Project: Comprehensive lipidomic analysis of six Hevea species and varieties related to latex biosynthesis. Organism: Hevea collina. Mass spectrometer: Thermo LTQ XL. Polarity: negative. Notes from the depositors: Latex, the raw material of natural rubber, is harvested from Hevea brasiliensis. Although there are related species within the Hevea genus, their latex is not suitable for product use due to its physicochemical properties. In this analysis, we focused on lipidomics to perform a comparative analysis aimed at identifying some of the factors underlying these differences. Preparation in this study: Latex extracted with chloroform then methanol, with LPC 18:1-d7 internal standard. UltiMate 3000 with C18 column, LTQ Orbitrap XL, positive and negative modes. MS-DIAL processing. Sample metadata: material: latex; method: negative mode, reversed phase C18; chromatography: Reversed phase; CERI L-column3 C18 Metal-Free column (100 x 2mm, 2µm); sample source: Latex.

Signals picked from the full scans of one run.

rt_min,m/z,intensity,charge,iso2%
32.15,218.3,1.4e3,-,-
32.18,242.9,3.4e3,-,-
32.19,1146.0,2.2e3,-,-
32.25,1122.2,3.1e3,-,-
32.30,249.1,1.4e4,-,-
32.34,1262.7,2.2e3,-,-
32.34,880.4,2.0e3,-,-
32.38,543.1,6.0e3,-,-
32.38,593.2,3.1e3,-,-
32.41,1122.3,3.1e3,-,-
32.46,1146.0,2.6e3,-,-
32.47,250.1,2.3e3,-,-
32.50,880.4,2.1e3,-,-
32.51,249.1,1.5e4,-,-
32.51,593.2,2.1e3,-,-
32.62,642.1,3.1e3,-,-
32.63,1146.0,1.9e3,-,-
32.69,310.9,1.9e3,-,-
32.75,215.3,1.3e3,-,-
32.78,1146.0,2.4e3,-,-
32.80,543.1,7.9e3,-,-
32.80,214.9,3.0e3,-,-
32.80,1122.3,2.7e3,-,-
32.85,250.1,2.7e3,-,-
32.86,434.9,2.3e3,-,-
33.01,249.1,1.5e4,-,-
33.04,1146.0,2.7e3,-,-
33.04,250.2,1.9e3,-,-
33.05,321.9,3.7e3,-,-
33.05,434.9,2.9e3,-,-
33.17,543.1,6.2e3,-,-
33.20,304.9,1.0e4,-,-
33.21,434.9,3.5e3,-,-
33.22,1262.7,2.8e3,-,-
33.24,233.2,7.0e3,-,-
33.37,434.9,2.0e3,-,-
33.49,214.9,3.8e3,-,-
33.49,544.0,2.7e3,-,-
33.54,1262.7,2.8e3,-,-
33.58,250.1,2.1e3,-,-
33.64,642.1,5.2e3,-,-
33.73,260.9,2.2e3,-,-
33.83,543.1,7.4e3,-,-
33.86,321.9,2.7e3,-,-
33.86,214.9,2.6e3,-,-
33.86,250.2,2.5e3,-,-
33.91,544.1,2.3e3,-,-
33.94,641.1,1.1e4,-,-
33.99,214.9,3.2e3,-,-
34.07,543.1,6.2e3,-,-
34.07,210.9,2.4e3,-,-
34.10,1163.1,2.4e3,-,-
34.11,880.4,2.1e3,-,-
34.18,250.1,2.6e3,-,-
34.22,1146.0,2.9e3,-,-
34.23,233.2,7.0e3,-,-
34.26,210.9,2.0e3,-,-
34.40,1262.7,2.4e3,-,-
34.43,1163.1,2.8e3,-,-
34.47,304.9,6.1e3,-,-
34.47,210.9,2.8e3,-,-
34.54,544.1,2.3e3,-,-
34.55,210.9,2.8e3,-,-
34.60,304.9,4.7e3,-,-
34.61,880.4,2.1e3,-,-
34.67,250.1,2.1e3,-,-
